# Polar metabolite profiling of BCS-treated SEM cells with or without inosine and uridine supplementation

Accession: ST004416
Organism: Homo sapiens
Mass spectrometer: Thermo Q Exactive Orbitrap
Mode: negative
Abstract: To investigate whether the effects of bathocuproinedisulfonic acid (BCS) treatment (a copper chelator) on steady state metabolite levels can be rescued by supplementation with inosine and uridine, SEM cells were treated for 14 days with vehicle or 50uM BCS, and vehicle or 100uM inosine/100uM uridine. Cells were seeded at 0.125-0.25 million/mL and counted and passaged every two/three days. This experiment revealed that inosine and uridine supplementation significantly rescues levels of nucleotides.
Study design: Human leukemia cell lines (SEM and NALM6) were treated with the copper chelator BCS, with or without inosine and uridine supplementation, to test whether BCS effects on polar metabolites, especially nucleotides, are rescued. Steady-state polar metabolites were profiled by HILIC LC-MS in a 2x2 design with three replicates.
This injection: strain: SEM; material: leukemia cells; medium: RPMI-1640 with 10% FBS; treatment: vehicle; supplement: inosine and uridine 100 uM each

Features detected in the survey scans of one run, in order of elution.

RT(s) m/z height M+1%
595 407.006 7.7e4 -
595 326.974 5.3e4 -
597 392.016 1.3e6 -
597 335.043 1.1e6 -
597 389.017 5.9e5 -
597 537.054 3.4e5 -
597 321.027 2.5e5 -
597 388.021 1.5e5 -
597 257.030 1.4e5 -
597 409.032 1.4e5 -
597 202.037 8.7e4 -
598 539.069 2.2e5 -
598 427.043 1.7e5 -
598 161.027 1.2e5 -
598 289.033 1.2e5 -
598 502.951 1.2e5 -
599 190.013 6.6e4 -
600 273.025 2.9e5 -
600 480.982 2.5e5 -
600 249.062 2.0e5 -
600 689.006 1.8e5 -
600 193.009 7.9e4 -
601 139.024 1.1e5 -
601 119.036 9.9e4 -
601 114.057 7.1e4 -
602 459.001 7.9e5 -
602 135.023 6.1e5 -
602 134.991 5.6e5 -
602 474.975 1.8e5 -
604 135.072 8.5e5 -
604 426.031 7.4e5 -
604 282.020 5.3e5 -
604 452.992 3.6e5 -
604 290.007 2.5e5 -
604 207.094 1.6e5 -
605 157.013 1.0e6 -
605 279.052 1.0e6 -
605 72.993 7.7e5 -
605 217.036 6.6e5 -
605 112.989 6.5e5 -
605 422.984 5.6e5 -
605 416.040 5.2e5 -
605 261.025 3.8e5 -
605 310.988 3.5e5 -
605 423.069 3.3e5 -
605 332.062 3.0e5 -
605 89.006 2.9e5 -
605 423.246 2.7e5 -
605 533.205 1.7e5 -
605 171.031 1.5e5 -
606 423.052 1.5e6 19
606 228.997 1.2e6 -
606 423.046 9.5e5 -
606 795.055 4.5e5 -
606 422.795 3.5e5 -
606 218.024 2.1e5 -
606 228.984 2.1e5 -
606 713.505 1.6e5 -
606 598.103 1.5e5 -
606 86.001 1.5e5 -
606 440.998 1.5e5 -
607 278.056 3.0e5 -
607 602.987 2.9e5 -
608 438.982 1.1e6 19
608 135.038 1.0e6 -
608 647.006 9.2e5 27
608 534.970 8.7e5 41
608 105.758 4.3e5 -
608 417.042 1.6e5 -
608 172.987 1.5e5 -
608 117.017 1.4e5 -
608 312.172 1.1e5 -
609 306.051 3.4e5 -
609 311.062 3.2e5 -
609 88.986 2.9e5 -
609 146.047 1.6e5 -
609 427.030 1.5e5 -
609 174.042 1.2e5 -
609 74.001 1.1e5 -
609 105.509 1.1e5 -
611 422.993 1.4e6 -
611 422.998 1.1e6 -
611 307.048 1.1e6 13
611 135.021 5.8e5 -
611 264.474 5.0e5 -
611 195.052 2.9e5 -
611 78.959 2.1e5 -
611 280.056 1.6e5 -
611 158.926 1.4e5 -
612 135.042 5.4e5 -
612 101.005 2.3e5 -
612 101.003 1.5e5 -
612 297.153 1.3e5 -
612 111.021 7.2e4 -
613 506.992 1.3e6 -
613 402.995 7.6e5 -
613 392.903 3.0e5 -
613 423.078 2.6e5 -
614 134.989 7.8e5 -
614 367.486 4.2e5 -
